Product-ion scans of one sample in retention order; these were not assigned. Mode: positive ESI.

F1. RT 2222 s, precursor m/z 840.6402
227.2483: 100.0
227.8596: 14.7
359.3537: 5.8
823.7991: 4.7

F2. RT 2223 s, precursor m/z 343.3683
112.9920: 5.1
150.1798: 5.8
175.0152: 9.2
232.1692: 13.4
240.2344: 6.9
299.3129: 25.2
312.2975: 100.0
325.3233: 11.3

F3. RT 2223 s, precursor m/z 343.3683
136.9048: 61.3
175.2003: 36.9
200.0241: 32.5
213.2099: 31.0
216.2768: 37.1
217.2033: 100.0
218.0271: 50.8
241.2160: 66.6
285.9384: 48.2
298.6827: 91.0
307.3445: 56.1
315.1266: 28.6
326.2849: 92.9
336.1737: 28.6

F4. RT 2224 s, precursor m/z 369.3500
149.1334: 35.1
161.1771: 46.1
175.1682: 56.2
189.2221: 34.1
203.2296: 36.3
215.2256: 40.2
217.2625: 28.8
219.2379: 29.0
243.2476: 100.0
247.2332: 21.0
257.3026: 55.7
259.2867: 29.0
271.3083: 31.7
285.3084: 20.7

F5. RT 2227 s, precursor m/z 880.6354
171.1379: 15.9
227.2005: 100.0
283.2631: 16.4

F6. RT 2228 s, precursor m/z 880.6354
359.4397: 7.4
381.4413: 4.6
469.5663: 4.6
487.5058: 4.6
513.5231: 9.4
531.6031: 7.8
543.5674: 10.4
575.7156: 7.2
795.0447: 4.9
795.7716: 7.0
821.7659: 4.8
862.8739: 40.8
863.8992: 100.0
872.3285: 4.3

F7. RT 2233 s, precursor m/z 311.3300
225.2664: 4.9
283.2497: 5.3
293.3451: 100.0
301.9554: 5.7

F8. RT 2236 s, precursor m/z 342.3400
90.0550: 1.2
284.3312: 0.7
298.3104: 6.9
311.2944: 15.1
312.3266: 1.4
324.3268: 1.1
324.3587: 0.8
342.3366: 100.0

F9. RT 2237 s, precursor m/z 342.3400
109.1409: 8.0
228.1761: 6.4
248.2515: 8.3
258.2717: 5.7
285.3456: 16.6
325.3787: 100.0
327.2276: 8.3

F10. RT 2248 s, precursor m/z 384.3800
103.1060: 42.0
175.1766: 35.5
254.3177: 6.2
299.7113: 9.0
322.6548: 10.3
327.7882: 5.6
337.4185: 35.2
339.3943: 29.4
343.3838: 61.9
348.7247: 6.2
353.6612: 5.4
364.6973: 8.9
365.6633: 85.8
367.4366: 100.0

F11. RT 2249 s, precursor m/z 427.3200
129.0465: 4.2
217.2574: 13.1
269.3051: 18.8
301.3310: 9.1
315.3230: 9.8
327.3876: 65.5
328.3172: 5.4
343.3832: 5.7
370.7408: 5.8
371.4467: 100.0
410.4793: 10.1

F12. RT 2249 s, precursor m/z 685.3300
149.0447: 40.7
167.0554: 20.1
221.0841: 33.7
225.0428: 34.7
239.0946: 31.1
285.0093: 30.3
299.0603: 18.0
341.0168: 46.9
342.0180: 45.4
355.0685: 50.9
356.0709: 38.6
359.0281: 100.0
360.0283: 88.5
430.0886: 27.6

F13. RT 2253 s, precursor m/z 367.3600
123.1500: 85.8
137.1612: 69.3
149.1769: 67.4
157.1955: 26.5
163.1943: 43.3
167.1508: 20.0
191.2445: 100.0
205.2018: 26.6
332.2125: 27.5
348.6566: 22.1

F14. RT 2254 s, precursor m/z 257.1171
201.0544: 18.2
257.1170: 100.0

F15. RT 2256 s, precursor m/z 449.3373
123.1227: 100.0
137.1537: 22.4
149.1885: 22.6
165.2033: 39.6
321.3524: 30.2
351.4217: 22.9
363.7239: 31.1
389.4640: 100.0
390.6624: 33.7
432.4888: 93.5
433.3340: 24.0

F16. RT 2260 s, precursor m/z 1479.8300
878.7688: 97.7
887.5208: 51.6
1153.9623: 33.8
1194.9432: 30.0
1195.8987: 30.6
1262.6479: 37.9
1328.2295: 29.2
1392.7902: 58.1
1394.5441: 36.5
1395.2849: 100.0
1420.0139: 51.9
1421.9183: 81.5
1432.4131: 29.3
1443.7216: 37.9

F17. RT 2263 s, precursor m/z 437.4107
121.1567: 9.4
138.1353: 100.0
381.4701: 7.7
392.4637: 20.1
418.7466: 6.3
420.6780: 4.7

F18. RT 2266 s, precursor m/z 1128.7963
256.1221: 33.0
331.3441: 5.0
359.4374: 21.4
515.6587: 4.7
531.6077: 5.9
663.7947: 5.4
673.7949: 5.2
735.7522: 6.2
885.9589: 9.3
929.8666: 8.2
1043.8470: 5.1
1110.8306: 17.2
1111.9886: 100.0
1112.8679: 4.7

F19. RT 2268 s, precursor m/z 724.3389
583.6978: 19.8
599.7115: 27.4
603.7561: 29.1
625.7061: 100.0
626.7668: 68.6
663.6901: 29.8
665.6345: 29.9
666.6406: 22.6
679.4801: 29.7
681.7539: 20.0
691.6577: 31.6
705.7749: 82.4
706.7357: 99.9
707.6868: 50.7

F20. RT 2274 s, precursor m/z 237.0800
116.9680: 51.6
134.9785: 7.9
195.0360: 100.0
237.0832: 13.0

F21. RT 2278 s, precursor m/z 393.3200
281.2886: 5.6
309.3259: 100.0
365.4033: 68.6
376.3754: 14.1

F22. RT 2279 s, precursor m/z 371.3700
116.9678: 14.6
195.0358: 100.0
268.9497: 8.2
310.9965: 8.1
329.0069: 9.7
353.0431: 4.7
353.3602: 8.6

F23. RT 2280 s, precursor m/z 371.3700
129.0574: 6.9
147.1894: 9.2
195.0864: 24.4
203.2001: 81.7
259.2616: 31.6
287.3152: 5.5
295.1619: 12.2
296.3295: 4.1
311.0574: 13.2
315.3545: 16.4
329.0965: 100.0
330.0585: 6.0
354.3243: 31.4
355.2410: 14.3

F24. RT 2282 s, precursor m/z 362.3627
135.1559: 10.0
217.2493: 6.6
218.1873: 5.4
299.3174: 10.0
303.3401: 10.0
304.2642: 7.2
306.3138: 8.9
307.2335: 28.5
317.3942: 9.7
319.3863: 7.4
320.3620: 16.7
327.9301: 7.6
344.3970: 100.0
345.3682: 88.5

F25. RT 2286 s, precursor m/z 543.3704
480.7008: 8.0
482.7604: 9.8
483.5627: 11.1
487.4625: 95.2
496.5535: 8.0
497.5141: 10.9
498.4579: 58.0
499.5716: 7.9
507.5890: 6.5
508.4928: 8.3
511.5807: 7.1
524.6567: 36.0
525.6452: 100.0
526.5071: 20.6

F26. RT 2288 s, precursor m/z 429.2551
317.1296: 4.5
354.3367: 2.0
359.0287: 1.8
373.1924: 34.7
393.3514: 1.9
411.3615: 4.1
429.2549: 100.0

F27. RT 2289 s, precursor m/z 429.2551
303.3344: 4.5
317.2987: 4.2
341.1544: 9.5
373.3344: 100.0

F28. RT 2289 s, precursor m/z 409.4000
95.0716: 30.4
109.1039: 83.2
111.1275: 58.6
123.1226: 75.6
125.1324: 56.0
137.1097: 59.8
151.1604: 100.0
165.1768: 55.6
179.1681: 46.5
191.2432: 27.0
193.2025: 73.9
207.2476: 40.4
249.2998: 37.7
392.4704: 31.3

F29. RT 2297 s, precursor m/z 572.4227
311.3203: 6.0
485.4202: 14.0
512.6525: 4.0
514.5197: 100.0
515.4869: 9.2
516.5178: 6.0
536.8332: 6.2
537.6483: 4.2
553.6653: 15.3
554.6632: 55.0
555.5390: 8.9
563.3996: 4.1

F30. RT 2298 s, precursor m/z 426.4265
109.1252: 6.7
111.0075: 4.3
127.1108: 20.1
144.1492: 6.8
257.2418: 4.2
367.3861: 4.2
369.3733: 14.1
370.4025: 59.2
409.4734: 100.0
410.4041: 4.2

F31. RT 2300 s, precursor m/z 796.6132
227.2481: 100.0
227.8628: 13.8

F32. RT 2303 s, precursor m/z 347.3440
97.1285: 19.6
111.1378: 22.6
125.1500: 22.6
135.1173: 100.0
137.1539: 26.2
149.1669: 39.3
161.1776: 92.6
163.2068: 22.7
165.2082: 25.7
175.2244: 34.7
177.2125: 34.6
179.2240: 19.8
191.1742: 19.5
193.2313: 24.7

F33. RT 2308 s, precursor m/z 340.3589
74.0854: 30.6
242.2862: 9.6
267.3342: 47.6
280.2059: 4.4
284.3498: 100.0
285.2265: 6.3
298.3740: 4.9
304.3522: 4.0
322.4012: 49.5

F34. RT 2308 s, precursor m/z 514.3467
252.1148: 3.6
326.1876: 3.8
402.2189: 40.1
458.2814: 70.1
514.3442: 100.0

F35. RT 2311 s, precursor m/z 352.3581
151.1949: 26.3
152.1692: 16.0
156.1256: 14.1
183.1798: 20.8
194.1578: 14.8
198.2112: 24.8
212.2476: 23.8
253.2572: 21.3
267.3296: 23.9
282.3409: 31.1
289.2881: 20.5
296.3499: 100.0
317.3812: 15.9
335.3941: 89.1

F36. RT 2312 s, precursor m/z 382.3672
95.0855: 5.1
99.0442: 5.3
109.1014: 5.0
113.0596: 7.6
156.0654: 10.1
270.3163: 5.6
298.3096: 7.0
312.3262: 7.8
323.3306: 100.0
340.3567: 18.9
352.3576: 8.2
354.3724: 32.6
364.3574: 14.9
382.3726: 68.1

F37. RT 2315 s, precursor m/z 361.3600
135.1691: 8.1
149.1266: 9.5
151.1740: 4.4
163.1830: 7.1
189.2417: 4.8
203.2206: 5.7
219.2732: 4.1
245.3083: 5.1
249.2309: 4.2
259.3237: 5.4
305.2878: 100.0
306.2625: 6.0

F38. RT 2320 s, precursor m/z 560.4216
441.4380: 24.0
442.4124: 27.7
473.4781: 78.8
497.4893: 16.2
498.5982: 14.1
500.6644: 10.9
502.5798: 19.4
503.5059: 18.1
504.4327: 24.0
515.4908: 80.3
516.5208: 11.4
541.5858: 77.3
542.6108: 100.0
543.6591: 13.0

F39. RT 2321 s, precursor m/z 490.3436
371.3729: 10.7
402.3738: 16.3
404.6709: 10.7
406.2792: 9.6
414.9354: 16.9
431.7494: 27.3
446.7010: 16.7
448.6565: 20.3
454.4930: 38.5
455.4945: 12.5
458.7810: 18.1
462.6563: 14.0
473.5339: 100.0
482.0263: 10.3

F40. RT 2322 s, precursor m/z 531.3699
472.7615: 10.3
473.5301: 100.0
474.5107: 7.0
475.4622: 13.9
476.4553: 10.3
487.6867: 4.5
513.6790: 33.0
514.6123: 42.1
515.5421: 10.8

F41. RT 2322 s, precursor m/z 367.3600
95.1340: 43.0
97.1345: 52.2
111.0885: 50.4
123.1340: 63.6
137.0734: 49.0
149.1714: 65.7
151.1587: 34.6
163.2126: 34.0
165.1956: 40.1
167.1783: 32.7
191.2393: 100.0
205.2615: 35.5
283.3433: 51.9
311.3309: 71.9

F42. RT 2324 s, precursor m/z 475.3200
183.7855: 4.9
278.7239: 5.0
305.1211: 7.4
348.3132: 4.8
361.1854: 16.0
362.1953: 63.6
363.1985: 100.0
374.3770: 7.9
411.8701: 4.6
418.2594: 16.1
418.4895: 5.1
419.2617: 53.2
453.1524: 5.1
475.3203: 10.6

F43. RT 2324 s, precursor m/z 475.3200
362.3039: 10.2
363.3105: 7.1
417.4393: 14.9
418.4122: 100.0
419.3725: 91.1
420.0001: 5.4

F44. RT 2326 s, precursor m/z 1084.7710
227.2516: 43.3
255.3047: 100.0
1068.0059: 14.2

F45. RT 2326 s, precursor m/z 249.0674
97.1207: 7.6
121.9542: 30.3
123.0784: 100.0
123.9241: 9.4
126.9707: 24.3
133.1625: 6.3
139.0641: 19.8
150.1692: 11.3
153.1329: 18.7
161.1218: 23.0
179.2155: 37.3
179.9893: 28.2
189.2016: 74.0
221.2385: 36.9

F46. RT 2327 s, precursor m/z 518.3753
361.1922: 62.8
417.2547: 100.0
473.3173: 51.7

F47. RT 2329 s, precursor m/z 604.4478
132.1068: 100.0
473.4680: 10.5
474.4875: 5.8
492.5607: 18.5
519.5001: 10.0
529.6214: 5.7
541.5343: 6.9
546.6536: 10.2
547.6924: 5.7
548.5396: 8.7
559.8181: 6.3
585.7891: 20.4
586.7057: 32.6
587.6622: 12.5

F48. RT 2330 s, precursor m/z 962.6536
699.8004: 26.6
700.5890: 14.7
797.8303: 15.9
817.8434: 16.0
823.0034: 14.7
852.0748: 17.6
871.7528: 21.3
873.8630: 17.8
877.5746: 60.2
903.9587: 21.1
904.9207: 21.8
917.8400: 17.0
944.8453: 100.0
945.8199: 28.8

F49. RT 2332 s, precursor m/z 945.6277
361.3342: 25.6
417.4321: 29.9
473.4785: 100.0
474.2577: 8.6

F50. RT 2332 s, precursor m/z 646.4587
156.1318: 40.9
174.1828: 100.0
541.6592: 4.6
548.7704: 7.2
590.8186: 4.4
627.9689: 8.2
628.6576: 70.7
629.6696: 12.1

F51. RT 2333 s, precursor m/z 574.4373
473.4548: 22.4
474.4647: 56.6
475.4687: 63.2
476.5099: 26.0
501.5695: 15.6
513.7333: 12.4
515.5535: 20.1
517.6196: 21.6
518.6750: 51.6
519.5378: 16.2
529.6938: 19.2
530.6614: 18.2
556.6296: 44.7
557.6152: 100.0

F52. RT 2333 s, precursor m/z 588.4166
473.4637: 95.4
474.5281: 11.2
475.5775: 23.7
514.6801: 10.3
528.5946: 16.3
529.5182: 13.0
530.5217: 73.7
531.6182: 20.7
532.5616: 12.0
543.4589: 28.4
552.6723: 15.0
569.6959: 33.8
570.6829: 100.0
571.6566: 27.2

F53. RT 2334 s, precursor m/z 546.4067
472.6657: 4.1
473.4492: 100.0
474.4733: 26.7
476.5132: 6.6
489.7130: 24.1
490.4363: 25.1
527.6532: 11.0
528.5829: 20.1
529.5289: 24.2

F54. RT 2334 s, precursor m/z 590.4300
116.1068: 69.0
117.1101: 23.1
118.1225: 100.0
133.0859: 7.2
311.2567: 30.8
365.0467: 4.4

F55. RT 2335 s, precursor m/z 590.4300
280.2230: 55.0
447.4431: 8.3
475.5291: 8.4
505.4873: 10.8
530.6774: 10.6
531.6230: 8.2
532.6921: 26.1
534.1135: 8.8
545.6091: 30.9
571.6952: 21.3
572.6675: 100.0
573.6238: 89.9
574.7027: 21.3
575.7751: 13.0

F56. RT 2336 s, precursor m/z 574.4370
419.8307: 4.2
473.4932: 79.1
474.5034: 100.0
475.5264: 70.8
499.6077: 4.2
511.5660: 5.5
515.5604: 7.4
516.5740: 14.1
517.5133: 16.8
518.7103: 7.2
529.7876: 13.2
555.6749: 14.0
556.7504: 19.9
557.6589: 5.8

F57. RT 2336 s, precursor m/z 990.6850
385.4435: 26.7
425.2279: 23.5
437.2416: 24.1
520.6890: 23.0
655.6354: 22.7
730.7737: 36.8
804.8483: 33.6
828.8170: 30.0
856.6344: 34.6
905.8456: 44.3
916.9625: 39.4
932.8118: 29.7
945.9733: 30.8
973.0531: 100.0

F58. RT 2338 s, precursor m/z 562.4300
467.3621: 13.5
473.5663: 36.3
474.4837: 100.0
475.4596: 65.1
476.7631: 10.4
477.5679: 14.7
499.7018: 10.4
502.6745: 20.8
503.7317: 11.5
517.5267: 16.0
518.5825: 14.7
543.7500: 54.6
544.7618: 89.0
545.6551: 17.6

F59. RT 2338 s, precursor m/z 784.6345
184.0731: 8.7
312.3682: 11.4
417.3693: 10.9
473.4245: 100.0
725.6460: 10.0
766.8750: 5.6

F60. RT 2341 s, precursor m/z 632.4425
104.1069: 32.4
142.1224: 100.0
145.9534: 8.6
160.0745: 9.5
160.1326: 45.9
184.0733: 43.0
207.9969: 19.8
269.2725: 9.0
361.1747: 17.5
417.2398: 11.8
425.3976: 26.6
527.3452: 20.6
545.3575: 77.5
599.9766: 8.9

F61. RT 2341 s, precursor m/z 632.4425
142.1234: 20.5
160.1357: 49.8
160.8604: 4.6
473.4884: 6.9
476.5765: 4.5
519.6069: 27.1
520.5800: 8.2
527.6495: 12.6
545.5963: 13.4
614.5582: 100.0
615.5040: 7.1

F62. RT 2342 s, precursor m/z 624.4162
284.3517: 10.1
369.3024: 29.3
436.2357: 12.6
542.9136: 15.8
550.7596: 10.9
561.6571: 31.3
563.4313: 13.3
564.7433: 13.5
566.5925: 20.5
568.5470: 52.1
580.6619: 10.9
592.7655: 15.4
606.6198: 100.0
607.7197: 67.4

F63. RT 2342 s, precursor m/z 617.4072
145.1671: 9.5
473.4727: 8.3
503.5914: 7.2
529.7435: 8.8
532.5657: 7.5
543.6306: 6.8
557.5529: 13.5
559.5566: 14.2
561.6533: 13.0
572.5880: 7.2
581.7583: 10.3
599.6774: 100.0
600.6613: 14.6
608.2566: 9.7

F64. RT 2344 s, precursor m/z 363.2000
249.0670: 6.9
250.0707: 12.5
305.1300: 22.9
306.1333: 100.0
307.1360: 21.3
363.1987: 71.0

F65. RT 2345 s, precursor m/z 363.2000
305.2461: 22.0
306.2346: 100.0
307.1981: 29.8

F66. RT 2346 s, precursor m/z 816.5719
184.1030: 8.8
390.3528: 6.3
455.4545: 7.1
456.3621: 6.4
481.4313: 10.3
482.4293: 8.8
631.7023: 83.9
702.6205: 30.3
704.6904: 5.9
756.7592: 6.3
780.8348: 9.4
782.8224: 22.6
798.7661: 100.0
799.7577: 12.7

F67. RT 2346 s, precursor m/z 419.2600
306.1330: 5.6
307.1364: 7.6
362.1953: 31.3
363.1985: 100.0
419.2644: 20.3

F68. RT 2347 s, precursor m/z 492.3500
123.1381: 8.7
406.6903: 9.0
434.7706: 27.1
445.7084: 6.8
448.6708: 7.8
455.7067: 14.9
456.7334: 24.8
460.6617: 17.4
464.6755: 11.1
473.7145: 100.0
475.5566: 58.3
476.1964: 6.3
477.4483: 9.1
484.1646: 6.3

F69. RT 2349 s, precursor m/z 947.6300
361.2506: 26.9
362.3807: 26.9
363.3979: 9.6
417.3569: 20.1
418.3538: 28.5
419.4446: 15.5
473.4054: 60.3
474.4340: 100.0
475.4305: 58.0
683.7656: 16.9
862.7675: 8.7
888.3638: 4.1
929.8754: 18.2
930.8291: 4.6

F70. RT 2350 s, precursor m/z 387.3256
173.1890: 8.5
201.1800: 100.0
201.8062: 14.2
219.2176: 7.8

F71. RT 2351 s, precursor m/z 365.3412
95.0855: 73.9
97.1011: 33.4
109.1011: 100.0
111.1167: 24.9
113.0596: 44.5
123.1167: 90.6
137.0958: 21.7
137.1323: 63.3
151.1114: 20.3
151.1479: 58.0
155.1064: 45.7
165.1635: 27.4
179.1429: 23.4
347.3301: 31.8

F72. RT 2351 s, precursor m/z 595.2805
239.2876: 31.5
322.0905: 25.7
576.9313: 7.6
578.2765: 100.0

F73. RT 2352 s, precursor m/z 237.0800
116.9680: 52.0
134.9785: 7.6
195.0360: 100.0
237.0831: 13.9

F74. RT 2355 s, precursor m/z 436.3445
338.3862: 5.6
391.3542: 22.1
417.6756: 5.2
419.4816: 100.0

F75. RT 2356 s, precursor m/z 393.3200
109.1012: 5.0
253.1949: 20.4
309.2574: 100.0
365.3198: 10.7

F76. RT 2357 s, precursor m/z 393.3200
281.2740: 4.4
309.3516: 100.0
309.9706: 11.6
337.3572: 5.5
365.4324: 81.6
376.3955: 14.4

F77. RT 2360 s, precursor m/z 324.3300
113.1420: 14.4
124.1568: 16.2
156.0072: 13.7
167.1689: 40.0
208.2115: 15.7
221.2647: 10.3
239.2583: 24.4
265.2891: 57.4
267.2770: 25.4
282.3314: 83.8
283.2365: 12.9
288.7223: 27.8
307.3791: 100.0

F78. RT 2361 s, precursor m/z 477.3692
137.1465: 15.2
165.1310: 13.1
208.2560: 11.8
209.2545: 32.9
255.1921: 10.5
418.7475: 9.6
420.4995: 21.0
421.4053: 100.0
432.6815: 13.5
441.5354: 50.5
445.4754: 27.5
447.6628: 23.7
460.4485: 80.5
468.2336: 11.5

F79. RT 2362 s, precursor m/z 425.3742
137.1206: 4.4
151.1020: 6.6
169.1496: 100.0
169.8376: 12.2
257.2162: 7.4
312.3769: 20.6
365.4455: 9.0
366.4342: 4.0
367.4448: 4.2
369.2833: 25.4
383.4714: 4.7
407.4700: 43.5
408.4869: 5.4

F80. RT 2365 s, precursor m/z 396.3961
350.3716: 7.6
354.3358: 4.3
378.4641: 100.0
379.4206: 16.7

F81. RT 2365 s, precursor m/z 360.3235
175.1940: 6.1
176.9915: 7.7
207.1297: 6.9
219.8092: 11.1
244.2741: 5.9
267.2708: 6.7
287.0239: 15.5
290.9739: 6.6
302.2777: 9.5
303.6994: 16.6
305.3505: 100.0
316.3225: 14.7
325.3627: 7.4
343.4074: 37.4

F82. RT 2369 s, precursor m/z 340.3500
97.1291: 11.1
98.0930: 8.7
109.1301: 8.3
114.1515: 8.1
125.1263: 8.5
126.1371: 7.7
135.1469: 11.9
137.1471: 9.3
163.1920: 11.1
164.1579: 10.1
185.2288: 12.2
227.2680: 14.4
234.2983: 9.1
305.3728: 100.0

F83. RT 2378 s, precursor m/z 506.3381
373.4365: 18.8
394.4655: 9.0
449.7431: 5.5
461.5600: 4.0
462.7234: 4.5
474.5555: 4.7
488.5937: 100.0
489.5374: 24.3

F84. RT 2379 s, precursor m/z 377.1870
321.2372: 100.0

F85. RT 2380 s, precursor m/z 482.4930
169.1819: 28.3
283.2624: 7.2
419.5116: 8.3
422.5168: 11.7
424.4726: 19.0
425.4905: 7.0
426.5073: 10.2
438.4258: 11.7
445.5396: 8.6
446.6869: 15.9
447.6624: 9.7
454.7125: 5.9
465.5525: 100.0
466.3261: 5.5

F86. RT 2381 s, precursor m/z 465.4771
140.0882: 89.4
409.4588: 31.5
420.4598: 35.5
447.5488: 100.0
448.5065: 15.8

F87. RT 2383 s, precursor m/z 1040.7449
227.2513: 61.3
255.2486: 100.0
255.9147: 8.8
1024.0345: 16.5

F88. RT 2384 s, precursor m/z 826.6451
106.9126: 6.4
184.0732: 62.9
207.9967: 9.6
241.1172: 5.3
277.1057: 5.4
284.3311: 100.0
286.9874: 6.3
307.0255: 5.7
324.9959: 5.0
342.3512: 5.2
629.5698: 5.7
641.5109: 29.7
752.8680: 5.7
754.5721: 6.0

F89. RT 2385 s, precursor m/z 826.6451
285.2142: 5.1
433.4801: 18.9
489.4806: 100.0
641.7292: 37.7
685.8663: 5.6
712.7166: 6.1
728.8337: 6.4
739.7944: 11.6
767.0447: 12.1
767.7676: 15.2
768.7985: 7.7
791.7832: 6.5
808.7739: 36.6
809.8313: 10.3

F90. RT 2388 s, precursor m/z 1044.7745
227.2374: 60.6
255.2758: 100.0
299.3164: 7.0
359.3787: 6.0
387.3253: 6.4
1028.0935: 10.8

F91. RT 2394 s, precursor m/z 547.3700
219.2775: 10.4
293.3080: 7.2
311.3759: 22.2
319.3764: 7.0
339.4160: 7.1
472.4700: 8.3
473.5713: 8.8
489.5682: 15.9
490.5825: 23.0
491.5272: 14.7
501.7221: 6.9
528.6154: 28.3
529.6389: 100.0
530.5863: 26.1

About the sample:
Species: Homo sapiens
Mass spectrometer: LTQ Orbitrap Velos
Time: 36 h
Method: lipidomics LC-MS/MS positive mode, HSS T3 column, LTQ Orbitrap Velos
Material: primary human airway epithelial cells
Treatment: mock infection
Data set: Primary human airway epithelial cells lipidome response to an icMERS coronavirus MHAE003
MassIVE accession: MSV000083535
